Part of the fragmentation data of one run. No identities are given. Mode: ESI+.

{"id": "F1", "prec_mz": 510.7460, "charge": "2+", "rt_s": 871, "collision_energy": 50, "peakList": [[594.652, 8.8], [228.424, 100.0], [197.352, 8.8], [169.409, 8.1], [128.129, 8.4]]}

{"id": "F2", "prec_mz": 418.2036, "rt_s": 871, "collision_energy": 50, "peakList": [[418.204, 23.3], [112.087, 35.3], [102.055, 24.1], [84.044, 31.9], [70.065, 100.0]]}

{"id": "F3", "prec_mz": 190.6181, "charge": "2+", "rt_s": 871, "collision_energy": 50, "peakList": [[228.432, 4.5], [228.401, 2.4], [156.077, 41.2], [110.071, 52.1], [95.060, 4.5], [86.096, 7.7], [84.081, 100.0], [83.061, 3.2], [56.049, 7.2]]}

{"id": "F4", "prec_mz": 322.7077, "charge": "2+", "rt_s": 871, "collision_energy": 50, "peakList": [[516.318, 5.9], [387.267, 6.2], [271.174, 7.6], [251.523, 4.2], [228.431, 34.8], [228.398, 18.6], [205.821, 4.7], [201.124, 5.1], [175.119, 6.7], [129.102, 6.8], [86.097, 16.1], [84.081, 100.0], [72.081, 7.7], [70.065, 6.5]]}

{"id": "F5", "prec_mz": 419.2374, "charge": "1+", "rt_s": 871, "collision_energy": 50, "peakList": [[282.178, 100.0], [178.059, 88.1], [169.094, 37.2], [151.037, 34.1]]}

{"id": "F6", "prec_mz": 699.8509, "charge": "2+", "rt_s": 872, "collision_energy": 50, "peakList": [[1169.699, 16.7], [616.573, 16.9], [228.418, 100.0]]}

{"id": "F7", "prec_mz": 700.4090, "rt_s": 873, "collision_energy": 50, "peakList": [[413.503, 36.4], [340.803, 34.9], [304.162, 100.0], [129.857, 35.3], [129.103, 39.4], [86.096, 34.7]]}

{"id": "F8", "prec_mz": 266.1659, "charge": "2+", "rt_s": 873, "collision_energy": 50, "peakList": [[272.191, 7.7], [249.134, 10.9], [228.440, 14.8], [228.409, 64.5], [130.087, 12.4], [129.102, 14.1], [112.087, 16.6], [110.071, 38.2], [103.778, 8.6], [86.097, 9.5], [85.085, 8.1], [84.081, 100.0], [70.065, 51.2], [69.070, 11.7]]}

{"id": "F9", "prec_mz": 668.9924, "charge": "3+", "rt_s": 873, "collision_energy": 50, "peakList": [[1624.622, 18.5], [1195.240, 21.1], [648.001, 32.7], [647.659, 46.0], [238.352, 18.2], [230.246, 16.4], [228.417, 100.0], [212.047, 13.1]]}

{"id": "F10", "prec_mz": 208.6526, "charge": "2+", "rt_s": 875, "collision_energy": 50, "peakList": [[242.198, 10.4], [228.417, 17.7], [183.149, 8.1], [157.109, 11.9], [130.086, 12.5], [129.102, 10.2], [112.087, 20.4], [86.096, 16.3], [85.065, 6.2], [84.081, 91.5], [70.065, 100.0], [69.070, 8.4], [67.054, 6.1], [60.056, 10.2]]}

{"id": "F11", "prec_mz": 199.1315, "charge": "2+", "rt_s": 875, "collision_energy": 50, "peakList": [[228.428, 11.6], [228.401, 12.6], [156.077, 38.8], [116.458, 5.4], [116.034, 8.8], [110.071, 49.0], [104.931, 5.4], [98.734, 5.2], [86.097, 12.0], [84.081, 100.0], [74.096, 7.1], [71.661, 5.4], [70.029, 6.1]]}

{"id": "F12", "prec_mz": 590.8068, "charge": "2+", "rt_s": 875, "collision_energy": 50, "peakList": [[909.458, 67.9], [772.741, 61.9], [331.115, 53.5], [234.968, 50.9], [228.435, 58.7], [228.410, 100.0], [168.331, 67.2]]}

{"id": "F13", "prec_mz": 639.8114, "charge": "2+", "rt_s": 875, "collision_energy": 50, "peakList": [[639.819, 47.8], [582.301, 24.8], [228.418, 100.0], [148.423, 13.3]]}

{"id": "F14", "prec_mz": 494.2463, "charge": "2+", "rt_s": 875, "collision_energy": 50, "peakList": [[681.452, 16.7], [316.197, 14.9], [228.417, 100.0], [140.461, 14.9], [129.102, 21.7], [114.206, 13.4]]}

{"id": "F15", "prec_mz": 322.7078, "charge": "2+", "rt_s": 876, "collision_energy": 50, "peakList": [[531.957, 13.4], [391.583, 13.3], [228.410, 100.0], [175.121, 16.9], [109.308, 14.6], [86.096, 16.0], [84.081, 83.5], [80.826, 13.6]]}

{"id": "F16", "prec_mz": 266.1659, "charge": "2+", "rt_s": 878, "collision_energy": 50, "peakList": [[242.196, 7.3], [228.433, 19.2], [228.400, 19.2], [225.171, 9.0], [157.108, 9.7], [130.087, 10.8], [129.102, 9.5], [112.087, 16.1], [110.071, 25.0], [86.096, 10.2], [84.081, 100.0], [70.065, 59.3], [69.070, 6.7], [60.056, 7.2]]}

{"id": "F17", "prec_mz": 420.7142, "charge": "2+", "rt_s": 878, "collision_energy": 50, "peakList": [[252.784, 46.0], [228.432, 54.6], [228.407, 100.0], [202.235, 45.2], [185.469, 44.3], [183.216, 44.3], [173.129, 91.8], [127.727, 45.8]]}

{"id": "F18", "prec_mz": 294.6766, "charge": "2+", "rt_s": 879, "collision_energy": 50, "peakList": [[228.414, 44.3], [214.131, 15.2], [197.104, 18.7], [170.583, 10.2], [136.077, 10.3], [130.706, 10.2], [130.086, 16.6], [129.103, 17.8], [127.731, 12.4], [112.878, 10.8], [105.188, 11.1], [86.096, 14.7], [84.081, 100.0], [70.065, 20.0]]}

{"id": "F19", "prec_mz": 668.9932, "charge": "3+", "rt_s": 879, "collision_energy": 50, "peakList": [[686.086, 8.3], [648.329, 8.8], [647.993, 15.5], [647.658, 13.6], [544.653, 8.5], [305.717, 8.5], [235.092, 8.6], [228.438, 38.7], [228.406, 100.0]]}

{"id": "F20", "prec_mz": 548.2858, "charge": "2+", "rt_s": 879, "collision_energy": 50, "peakList": [[932.733, 21.1], [252.024, 21.4], [228.407, 100.0], [143.662, 17.6], [129.103, 19.4]]}

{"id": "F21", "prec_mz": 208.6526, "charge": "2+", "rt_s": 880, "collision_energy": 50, "peakList": [[228.428, 67.0], [181.097, 18.0], [112.086, 16.6], [90.204, 12.0], [90.024, 10.9], [84.081, 61.6], [84.044, 24.5], [70.065, 100.0], [62.017, 12.2], [60.044, 17.3], [55.918, 10.6]]}

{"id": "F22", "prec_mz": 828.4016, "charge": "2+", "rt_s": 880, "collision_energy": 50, "peakList": [[1428.547, 47.4], [1289.453, 51.2], [1240.585, 62.9], [1185.463, 49.9], [872.796, 45.7], [714.763, 40.3], [407.994, 40.8], [388.223, 60.6], [345.704, 45.4], [228.424, 81.1], [171.077, 100.0]]}

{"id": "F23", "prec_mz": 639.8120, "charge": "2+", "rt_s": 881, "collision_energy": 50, "peakList": [[759.939, 22.5], [639.814, 80.5], [582.308, 35.6], [510.608, 23.1], [478.120, 20.5], [295.538, 21.2], [228.432, 100.0], [228.400, 86.7], [204.510, 24.4], [171.078, 36.6], [142.496, 19.4]]}

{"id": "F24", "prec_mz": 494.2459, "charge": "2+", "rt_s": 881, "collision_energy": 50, "peakList": [[611.677, 29.2], [530.235, 29.7], [446.233, 34.5], [429.334, 23.4], [331.211, 28.2], [228.433, 100.0], [228.401, 65.8], [208.579, 26.3], [173.056, 31.6], [165.692, 23.5], [158.092, 27.9], [129.103, 95.9]]}

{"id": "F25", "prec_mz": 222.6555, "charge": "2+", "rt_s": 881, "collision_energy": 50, "peakList": [[338.760, 14.2], [228.430, 67.4], [228.399, 28.0], [225.261, 12.2], [175.119, 16.8], [86.096, 26.5], [70.065, 100.0], [60.056, 35.2], [58.457, 15.5], [50.182, 12.8]]}

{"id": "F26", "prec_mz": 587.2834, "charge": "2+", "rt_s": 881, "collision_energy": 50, "peakList": [[1075.461, 33.9], [351.352, 25.9], [303.176, 33.8], [257.864, 27.1], [228.492, 29.6], [228.442, 83.6], [228.432, 100.0], [228.397, 48.3], [228.380, 52.0], [164.452, 27.8], [137.346, 28.0]]}

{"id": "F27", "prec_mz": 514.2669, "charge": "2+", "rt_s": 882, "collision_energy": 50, "peakList": [[840.390, 12.8], [334.732, 12.4], [286.285, 10.7], [243.685, 10.5], [228.439, 34.9], [228.406, 100.0], [143.119, 17.3], [139.404, 11.5], [122.773, 13.3], [110.659, 11.2]]}

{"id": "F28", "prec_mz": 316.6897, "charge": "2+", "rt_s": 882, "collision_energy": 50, "peakList": [[621.115, 6.7], [258.155, 9.3], [241.130, 14.9], [228.418, 100.0], [147.112, 8.1], [129.102, 13.4], [86.096, 10.9], [84.081, 57.3], [83.866, 6.4], [74.060, 7.9], [72.530, 7.0], [72.080, 8.0], [70.150, 6.0], [70.065, 11.4]]}

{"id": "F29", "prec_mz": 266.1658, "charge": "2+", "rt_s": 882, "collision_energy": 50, "peakList": [[383.481, 5.7], [228.410, 32.6], [225.171, 9.1], [183.148, 7.2], [157.108, 6.8], [151.874, 5.6], [130.086, 11.6], [129.103, 17.1], [112.087, 14.2], [110.072, 19.6], [84.081, 100.0], [70.065, 62.4], [69.070, 7.7], [60.056, 8.9]]}

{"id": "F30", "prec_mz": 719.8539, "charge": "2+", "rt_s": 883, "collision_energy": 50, "peakList": [[1246.671, 26.0], [1055.413, 26.6], [719.862, 100.0], [542.860, 23.0], [541.243, 47.6], [232.434, 24.3], [228.422, 63.3], [197.801, 23.0], [171.895, 22.5]]}

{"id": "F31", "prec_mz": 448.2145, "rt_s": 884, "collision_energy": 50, "peakList": [[448.217, 42.3], [319.172, 63.2], [84.081, 80.8], [70.065, 100.0], [60.044, 46.4]]}

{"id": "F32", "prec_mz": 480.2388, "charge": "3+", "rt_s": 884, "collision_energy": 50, "peakList": [[649.745, 7.3], [544.490, 8.4], [501.742, 8.9], [396.317, 7.9], [373.928, 6.9], [228.418, 100.0], [196.962, 7.0]]}

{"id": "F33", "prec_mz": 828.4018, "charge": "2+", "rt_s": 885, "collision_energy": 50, "peakList": [[1241.601, 23.2], [1240.589, 45.9], [828.408, 20.6], [388.220, 51.3], [303.174, 17.6], [300.120, 22.4], [277.613, 16.9], [242.115, 18.1], [228.438, 49.9], [228.405, 100.0], [171.077, 78.2]]}

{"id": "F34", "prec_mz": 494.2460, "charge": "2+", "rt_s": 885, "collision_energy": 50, "peakList": [[744.399, 15.3], [737.322, 10.6], [653.337, 12.4], [381.460, 11.4], [380.565, 10.7], [372.707, 15.6], [331.211, 13.0], [308.365, 10.8], [268.670, 11.0], [228.418, 100.0], [173.056, 16.0], [148.682, 10.6], [131.502, 11.1], [129.103, 22.5]]}

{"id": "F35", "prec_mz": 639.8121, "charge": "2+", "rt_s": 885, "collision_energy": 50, "peakList": [[1061.962, 36.4], [639.807, 54.2], [492.199, 25.7], [441.315, 25.6], [228.408, 100.0], [133.104, 27.0]]}

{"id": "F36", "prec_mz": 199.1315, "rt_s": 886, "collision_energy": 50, "peakList": [[110.071, 45.9], [86.097, 64.0], [84.081, 100.0], [72.081, 31.1]]}

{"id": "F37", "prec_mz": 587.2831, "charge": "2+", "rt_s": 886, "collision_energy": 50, "peakList": [[1123.597, 28.5], [1036.345, 28.1], [295.159, 24.9], [249.817, 25.9], [228.427, 100.0], [181.393, 25.2], [136.029, 24.4]]}

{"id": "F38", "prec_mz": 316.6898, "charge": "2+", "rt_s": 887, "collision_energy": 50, "peakList": [[486.269, 7.5], [258.156, 6.6], [241.130, 23.2], [228.438, 10.4], [228.405, 24.4], [223.118, 7.2], [147.113, 6.5], [130.086, 18.9], [129.102, 14.8], [115.086, 6.7], [86.096, 20.2], [84.081, 100.0], [74.060, 14.4], [70.065, 26.7]]}

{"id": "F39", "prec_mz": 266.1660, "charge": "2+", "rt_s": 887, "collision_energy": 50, "peakList": [[266.163, 6.2], [249.135, 7.9], [231.126, 8.7], [228.434, 37.3], [228.402, 48.6], [130.086, 7.5], [129.103, 14.0], [112.087, 13.2], [110.071, 32.6], [86.096, 9.7], [84.605, 5.8], [84.081, 100.0], [70.065, 36.4], [60.056, 7.2]]}

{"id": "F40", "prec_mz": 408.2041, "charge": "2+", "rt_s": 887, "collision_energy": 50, "peakList": [[754.959, 19.8], [359.612, 17.8], [302.639, 17.9], [241.696, 17.2], [228.429, 100.0], [228.398, 23.9], [180.474, 19.2], [176.464, 16.0], [132.616, 16.0], [126.449, 15.6], [111.621, 15.4]]}

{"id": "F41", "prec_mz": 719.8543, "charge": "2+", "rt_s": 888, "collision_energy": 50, "peakList": [[1251.561, 8.3], [984.454, 9.7], [719.855, 100.0], [634.804, 26.0], [626.291, 17.9], [541.751, 9.6], [541.257, 19.3], [492.738, 6.1], [241.953, 7.1], [228.432, 20.0], [228.401, 9.8], [194.479, 6.7], [171.076, 28.9], [155.082, 6.1]]}

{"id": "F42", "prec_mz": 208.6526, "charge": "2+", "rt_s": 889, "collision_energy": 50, "peakList": [[288.202, 9.2], [228.417, 57.8], [181.097, 11.2], [110.981, 7.4], [106.767, 8.4], [87.876, 7.7], [86.097, 12.5], [84.081, 100.0], [84.044, 12.7], [70.065, 64.4], [69.070, 10.2]]}

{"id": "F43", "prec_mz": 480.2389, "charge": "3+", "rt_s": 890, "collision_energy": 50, "peakList": [[578.280, 5.6], [550.272, 4.0], [549.774, 4.6], [501.244, 5.0], [486.175, 3.4], [366.843, 3.7], [256.973, 4.4], [228.418, 100.0], [171.077, 4.9]]}

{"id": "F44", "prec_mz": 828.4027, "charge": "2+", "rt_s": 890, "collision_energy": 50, "peakList": [[388.219, 52.1], [246.103, 24.2], [228.425, 81.1], [228.400, 31.5], [171.077, 100.0]]}

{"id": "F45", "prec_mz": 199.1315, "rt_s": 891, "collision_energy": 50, "peakList": [[110.071, 50.0], [86.097, 64.0], [84.081, 100.0], [69.070, 43.2], [56.964, 30.4]]}

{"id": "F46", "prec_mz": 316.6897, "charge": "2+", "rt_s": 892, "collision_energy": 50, "peakList": [[258.157, 14.1], [241.129, 24.1], [228.415, 23.8], [223.117, 8.9], [147.113, 7.8], [130.087, 17.2], [129.102, 25.6], [115.087, 8.8], [112.088, 9.0], [86.097, 23.4], [84.081, 100.0], [74.060, 20.5], [70.065, 33.1], [69.070, 8.0]]}

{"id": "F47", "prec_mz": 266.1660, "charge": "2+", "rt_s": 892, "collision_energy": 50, "peakList": [[419.635, 8.6], [249.135, 8.9], [228.431, 41.5], [228.399, 20.4], [129.103, 11.9], [122.272, 9.1], [110.071, 40.3], [84.081, 100.0], [76.398, 8.6], [70.065, 23.1], [60.576, 8.2], [57.081, 8.5]]}

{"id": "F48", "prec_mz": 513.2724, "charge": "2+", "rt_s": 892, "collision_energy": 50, "peakList": [[1026.078, 16.2], [228.417, 100.0], [145.170, 15.6], [129.103, 75.8], [109.802, 15.5]]}

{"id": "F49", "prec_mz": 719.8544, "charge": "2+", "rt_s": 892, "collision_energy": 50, "peakList": [[719.855, 100.0], [634.805, 29.0], [626.289, 16.0], [541.253, 14.7], [518.679, 7.8], [241.978, 7.9], [228.418, 55.2], [171.076, 22.2], [161.903, 8.2]]}

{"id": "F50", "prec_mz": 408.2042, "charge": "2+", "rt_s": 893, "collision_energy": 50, "peakList": [[572.254, 11.7], [566.144, 9.5], [444.183, 11.3], [335.047, 9.5], [228.432, 100.0], [228.400, 73.0], [199.983, 10.8], [165.133, 9.1], [129.103, 9.6], [110.856, 8.7]]}

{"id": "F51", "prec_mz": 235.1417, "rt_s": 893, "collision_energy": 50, "peakList": [[131.090, 2.6], [130.106, 5.4], [129.102, 2.8], [110.071, 4.7], [85.084, 96.7], [84.081, 100.0], [70.065, 2.5], [60.044, 2.1], [56.049, 4.2]]}

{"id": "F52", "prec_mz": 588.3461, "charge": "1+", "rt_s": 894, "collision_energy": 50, "peakList": [[482.072, 35.6], [442.755, 39.4], [86.097, 36.7], [70.065, 100.0]]}

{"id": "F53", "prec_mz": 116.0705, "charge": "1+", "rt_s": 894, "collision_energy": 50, "peakList": [[116.071, 18.8], [70.065, 100.0]]}

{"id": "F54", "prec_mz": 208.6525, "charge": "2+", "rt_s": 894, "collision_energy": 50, "peakList": [[362.726, 7.2], [228.425, 13.5], [175.120, 11.9], [142.468, 6.9], [136.210, 7.4], [130.086, 7.4], [116.071, 8.5], [100.139, 6.8], [86.097, 22.1], [84.081, 100.0], [84.044, 10.4], [70.065, 45.3], [67.055, 7.7], [56.049, 7.1]]}

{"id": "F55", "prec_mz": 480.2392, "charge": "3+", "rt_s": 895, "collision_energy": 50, "peakList": [[549.778, 29.0], [501.246, 46.1], [303.870, 23.7], [292.614, 27.9], [228.434, 93.1], [228.402, 100.0], [211.537, 24.0], [171.076, 31.3]]}

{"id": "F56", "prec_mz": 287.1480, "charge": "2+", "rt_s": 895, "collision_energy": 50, "peakList": [[228.418, 100.0], [144.126, 6.0], [132.663, 6.8], [125.192, 5.1], [120.081, 6.9], [116.035, 5.7], [110.071, 15.3], [89.078, 5.0], [84.081, 13.8], [74.060, 9.0], [70.065, 9.2]]}

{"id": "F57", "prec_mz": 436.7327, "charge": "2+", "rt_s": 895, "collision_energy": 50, "peakList": [[446.235, 29.9], [331.210, 15.9], [228.433, 100.0], [228.401, 98.9], [163.411, 14.2], [129.102, 20.7], [124.988, 13.7]]}

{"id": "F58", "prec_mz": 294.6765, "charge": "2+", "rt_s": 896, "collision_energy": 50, "peakList": [[228.418, 100.0], [207.308, 16.8], [197.100, 13.7], [171.679, 13.4], [150.221, 14.3], [141.727, 13.3], [130.088, 14.0], [129.144, 12.7], [128.067, 14.1], [125.355, 13.1], [110.762, 16.6], [84.081, 70.6], [70.677, 12.8], [70.065, 13.1]]}

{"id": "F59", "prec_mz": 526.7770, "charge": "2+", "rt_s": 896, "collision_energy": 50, "peakList": [[373.173, 26.2], [272.522, 22.9], [228.433, 100.0], [228.401, 77.7], [172.936, 22.1], [123.960, 27.9], [110.072, 29.8]]}

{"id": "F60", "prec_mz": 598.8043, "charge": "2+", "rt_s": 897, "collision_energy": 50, "peakList": [[871.598, 15.0], [853.143, 14.8], [774.330, 16.0], [350.027, 14.5], [233.394, 17.2], [228.438, 36.3], [228.406, 100.0]]}

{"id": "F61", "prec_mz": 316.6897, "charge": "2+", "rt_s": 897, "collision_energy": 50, "peakList": [[584.359, 29.9], [504.513, 29.1], [453.780, 31.1], [228.427, 80.8], [122.950, 27.5], [105.299, 30.2], [84.081, 100.0], [82.871, 29.5], [77.398, 34.7], [72.081, 36.1], [71.541, 31.1]]}

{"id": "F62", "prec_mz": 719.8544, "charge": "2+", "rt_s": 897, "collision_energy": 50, "peakList": [[719.855, 74.6], [634.800, 12.1], [626.284, 10.3], [228.438, 24.7], [228.407, 100.0], [171.076, 11.7], [167.733, 10.5]]}

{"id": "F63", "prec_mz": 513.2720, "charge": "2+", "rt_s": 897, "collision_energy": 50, "peakList": [[914.185, 19.8], [241.688, 14.8], [228.435, 88.6], [228.402, 100.0], [178.002, 15.6], [145.252, 15.2], [129.103, 49.9], [127.086, 21.1], [108.903, 18.5]]}

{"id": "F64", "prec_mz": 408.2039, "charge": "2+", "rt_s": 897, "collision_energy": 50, "peakList": [[655.624, 7.9], [641.761, 8.3], [572.237, 7.3], [495.150, 7.3], [444.190, 9.0], [416.778, 8.1], [228.418, 100.0], [136.783, 8.8], [136.770, 8.9], [107.980, 7.7], [91.507, 8.7]]}

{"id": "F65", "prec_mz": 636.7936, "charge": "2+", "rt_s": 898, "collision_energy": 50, "peakList": [[682.754, 7.5], [228.441, 11.4], [228.410, 100.0], [194.099, 6.2], [174.621, 6.4], [171.725, 6.1], [171.075, 7.7], [161.589, 7.0], [143.081, 6.8]]}

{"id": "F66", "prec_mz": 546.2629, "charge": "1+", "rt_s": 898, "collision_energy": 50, "peakList": [[546.268, 62.5], [543.712, 29.0], [296.854, 30.8], [224.133, 29.1], [216.001, 27.0], [186.087, 28.2], [179.883, 29.4], [84.045, 67.0], [75.055, 77.1], [70.065, 100.0]]}

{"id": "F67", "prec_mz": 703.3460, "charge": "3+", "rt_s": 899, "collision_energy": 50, "peakList": [[2086.046, 17.0], [2038.767, 16.8], [703.346, 22.0], [228.433, 100.0], [228.401, 73.1], [197.827, 12.4], [176.421, 13.6]]}

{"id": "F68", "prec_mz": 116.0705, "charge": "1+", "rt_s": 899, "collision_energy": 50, "peakList": [[116.071, 20.1], [70.065, 100.0]]}

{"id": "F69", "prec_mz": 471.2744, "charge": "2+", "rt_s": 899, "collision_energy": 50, "peakList": [[640.344, 30.6], [585.423, 30.5], [477.120, 25.0], [464.328, 26.0], [347.674, 23.5], [337.083, 23.7], [228.433, 100.0], [228.401, 72.0], [201.467, 21.5], [148.623, 25.3], [129.102, 50.4], [116.882, 23.5], [110.072, 28.4]]}

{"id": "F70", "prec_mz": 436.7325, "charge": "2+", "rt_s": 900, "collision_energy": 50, "peakList": [[744.414, 28.2], [713.021, 29.1], [572.249, 39.8], [446.235, 73.4], [372.709, 43.7], [331.209, 65.4], [228.421, 86.8], [180.954, 34.0], [161.119, 25.3], [158.092, 29.7], [129.103, 100.0], [101.071, 66.8], [100.196, 26.5]]}

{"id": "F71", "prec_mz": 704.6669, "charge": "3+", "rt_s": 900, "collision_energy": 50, "peakList": [[994.492, 7.1], [824.407, 6.7], [683.664, 14.7], [246.075, 6.9], [228.418, 100.0], [171.076, 6.1]]}

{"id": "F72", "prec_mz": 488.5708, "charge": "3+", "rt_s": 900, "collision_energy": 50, "peakList": [[960.525, 22.5], [844.357, 19.4], [502.137, 21.5], [428.970, 20.0], [228.438, 41.1], [228.407, 100.0]]}

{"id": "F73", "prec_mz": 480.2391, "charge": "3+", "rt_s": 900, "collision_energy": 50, "peakList": [[338.471, 23.2], [228.417, 100.0], [170.620, 18.8]]}

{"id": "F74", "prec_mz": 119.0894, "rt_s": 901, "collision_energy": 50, "peakList": [[103.055, 43.1], [76.944, 40.7], [73.084, 100.0], [41.022, 38.5]]}

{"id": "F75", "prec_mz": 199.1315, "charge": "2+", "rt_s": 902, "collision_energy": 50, "peakList": [[321.194, 6.4], [228.440, 12.2], [228.410, 100.0], [190.208, 5.5], [156.077, 18.1], [110.071, 15.5], [91.029, 5.5], [86.096, 29.1], [84.081, 15.7], [82.737, 4.6], [78.838, 6.3], [72.081, 5.2], [69.354, 5.1]]}

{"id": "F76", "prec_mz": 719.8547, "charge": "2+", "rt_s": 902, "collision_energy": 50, "peakList": [[880.272, 16.4], [719.848, 50.7], [228.418, 100.0]]}

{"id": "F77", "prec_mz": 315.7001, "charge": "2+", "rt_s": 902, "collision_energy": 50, "peakList": [[391.082, 6.8], [281.452, 6.2], [228.417, 100.0], [184.115, 6.2], [175.440, 7.0], [175.119, 8.5], [129.102, 11.4], [99.288, 6.7], [93.592, 6.2], [90.187, 6.6], [87.503, 6.2], [84.081, 70.5], [72.081, 20.3], [70.065, 9.7]]}

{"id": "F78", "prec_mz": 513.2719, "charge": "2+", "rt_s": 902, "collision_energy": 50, "peakList": [[869.436, 20.9], [407.088, 21.0], [349.595, 19.7], [336.390, 21.5], [228.469, 20.9], [228.412, 100.0], [228.392, 30.8], [228.350, 21.6], [221.767, 21.1], [117.547, 20.1]]}

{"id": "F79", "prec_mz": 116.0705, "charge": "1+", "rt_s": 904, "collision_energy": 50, "peakList": [[116.071, 21.6], [70.065, 100.0]]}

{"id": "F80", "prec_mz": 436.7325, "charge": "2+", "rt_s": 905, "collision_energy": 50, "peakList": [[658.624, 20.8], [446.233, 29.7], [331.211, 32.5], [328.419, 19.5], [289.561, 17.2], [287.672, 18.9], [228.417, 100.0], [179.603, 17.9], [175.118, 23.8], [172.304, 17.5], [129.103, 56.8], [101.071, 24.4]]}

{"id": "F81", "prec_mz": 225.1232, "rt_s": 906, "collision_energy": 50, "peakList": [[225.125, 65.0], [168.069, 55.8], [121.836, 27.2], [116.841, 25.6], [111.055, 45.8], [86.097, 77.6], [84.044, 89.6], [58.065, 100.0]]}

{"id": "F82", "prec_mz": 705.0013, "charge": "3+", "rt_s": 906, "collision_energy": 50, "peakList": [[1557.328, 30.5], [1320.156, 35.7], [805.909, 30.6], [782.251, 37.6], [647.824, 38.8], [228.443, 94.5], [228.437, 100.0], [228.384, 97.5], [228.324, 26.7], [217.911, 27.1]]}

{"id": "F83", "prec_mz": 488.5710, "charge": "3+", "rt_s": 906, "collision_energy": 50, "peakList": [[257.319, 28.2], [228.435, 80.8], [228.403, 100.0], [200.794, 26.2]]}

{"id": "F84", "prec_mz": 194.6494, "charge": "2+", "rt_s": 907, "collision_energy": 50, "peakList": [[356.804, 9.6], [228.438, 28.3], [228.407, 100.0], [86.903, 8.2], [86.096, 15.9], [84.081, 67.8], [78.835, 7.8], [70.065, 11.9], [55.521, 7.9], [51.586, 9.1]]}

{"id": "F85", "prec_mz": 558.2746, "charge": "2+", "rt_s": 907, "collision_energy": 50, "peakList": [[876.448, 10.0], [228.429, 100.0], [228.397, 42.3], [129.102, 8.6], [117.986, 9.2]]}

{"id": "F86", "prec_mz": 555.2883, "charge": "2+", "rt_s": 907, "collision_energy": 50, "peakList": [[781.382, 14.4], [296.744, 16.0], [228.418, 100.0], [185.953, 14.5]]}

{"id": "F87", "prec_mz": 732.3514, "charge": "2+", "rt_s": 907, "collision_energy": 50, "peakList": [[732.359, 72.1], [582.302, 32.1], [378.577, 19.8], [306.140, 20.4], [228.418, 100.0], [156.751, 22.1]]}

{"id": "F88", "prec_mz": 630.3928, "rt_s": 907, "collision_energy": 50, "peakList": [[630.395, 62.7], [492.586, 31.4], [182.091, 30.4], [175.119, 27.8], [129.102, 58.1], [84.081, 100.0], [70.065, 32.9]]}

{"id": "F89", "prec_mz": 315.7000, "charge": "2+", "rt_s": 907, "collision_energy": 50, "peakList": [[554.847, 6.5], [502.299, 9.4], [416.841, 6.8], [358.984, 6.9], [228.437, 17.9], [228.406, 45.4], [175.120, 9.2], [139.110, 6.8], [90.145, 6.0], [84.081, 100.0], [83.747, 6.5], [79.804, 6.1], [72.081, 28.4], [70.065, 12.6]]}

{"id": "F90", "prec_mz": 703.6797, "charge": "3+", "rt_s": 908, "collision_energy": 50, "peakList": [[998.560, 10.2], [703.680, 13.9], [321.858, 11.5], [228.426, 100.0], [228.395, 17.7]]}

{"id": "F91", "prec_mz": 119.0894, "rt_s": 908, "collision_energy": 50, "peakList": [[91.054, 70.7], [74.104, 56.7], [73.084, 100.0], [52.063, 61.9]]}

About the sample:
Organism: Escherichia coli
Acquired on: Thermo Orbitrap Exploris 240
This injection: time: 4 h; dose: 4x MIC; material: culture supernatant; strain: clinical isolate
Project: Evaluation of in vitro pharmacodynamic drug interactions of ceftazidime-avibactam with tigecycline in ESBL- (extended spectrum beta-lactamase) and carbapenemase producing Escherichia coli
